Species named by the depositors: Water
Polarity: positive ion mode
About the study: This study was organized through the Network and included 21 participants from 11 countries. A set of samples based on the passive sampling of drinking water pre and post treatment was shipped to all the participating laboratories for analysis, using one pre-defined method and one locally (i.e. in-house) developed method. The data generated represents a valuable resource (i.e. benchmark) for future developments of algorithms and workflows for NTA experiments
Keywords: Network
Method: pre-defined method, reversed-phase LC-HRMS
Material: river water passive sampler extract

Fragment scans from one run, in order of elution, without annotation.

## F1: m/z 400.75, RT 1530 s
+++ (> 30 %): 133.0998, 283.2589, 283.2660, 311.2939, 311.2988, 327.0781, 327.0832, 360.3183, 360.3263, 399.1787

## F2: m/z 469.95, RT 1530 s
+++ (> 30 %): 71.0835, 164.9172, 387.1100, 443.1706, 443.1883, 443.2001, 443.3331, 457.3341, 457.3611, 459.1823

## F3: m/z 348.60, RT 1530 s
+++ (> 30 %): 69.0693, 210.1067, 235.0447, 235.0490, 326.9688, 327.0729, 327.0780, 327.9646, 340.3924, 340.4001

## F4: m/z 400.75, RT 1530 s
+++ (> 30 %): 164.9171, 283.2588, 283.2658, 311.2938, 327.0805, 360.3182, 360.3235, 386.9304, 399.1730, 399.1786

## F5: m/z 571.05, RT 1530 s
+++ (> 30 %): 515.2405, 515.2628, 523.3660, 531.2379, 533.2589, 534.2610, 537.2308, 545.3469, 555.2293, 556.2453

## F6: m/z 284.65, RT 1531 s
+++ (> 30 %): 55.0534, 57.0683, 71.0858, 81.0681, 89.0583, 95.0826, 201.0418, 250.9671, 267.0006, 279.0947

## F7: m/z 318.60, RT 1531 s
+++ (> 30 %): 135.0438, 161.0942, 232.0733, 312.3225, 312.3572
++ (10–30 %): 57.0683, 204.0807, 311.1650, 311.2913, 313.3653

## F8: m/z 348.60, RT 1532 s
+++ (> 30 %): 57.0683, 210.1006, 210.1088, 235.0511, 326.9586, 326.9713, 327.0754, 327.9646, 338.3468, 340.3950

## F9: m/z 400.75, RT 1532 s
+++ (> 30 %): 109.0981, 109.1011, 283.2635, 283.2682, 311.2888, 311.2962, 327.0754, 360.3182, 360.3262, 399.1786

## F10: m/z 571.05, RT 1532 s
+++ (> 30 %): 515.2405, 515.2565, 523.3692, 531.2347, 532.2576, 533.2458, 533.2653, 534.2643, 555.2327, 556.2585

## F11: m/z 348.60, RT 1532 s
+++ (> 30 %): 69.0693, 210.1088, 235.0490, 326.9637, 326.9688, 327.0754, 327.0805, 338.3339, 338.3442, 340.3924

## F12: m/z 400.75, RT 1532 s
+++ (> 30 %): 95.0840, 109.0981, 283.2611, 311.2888, 311.2962, 327.0754, 327.0805, 360.3182, 360.3235, 360.3315
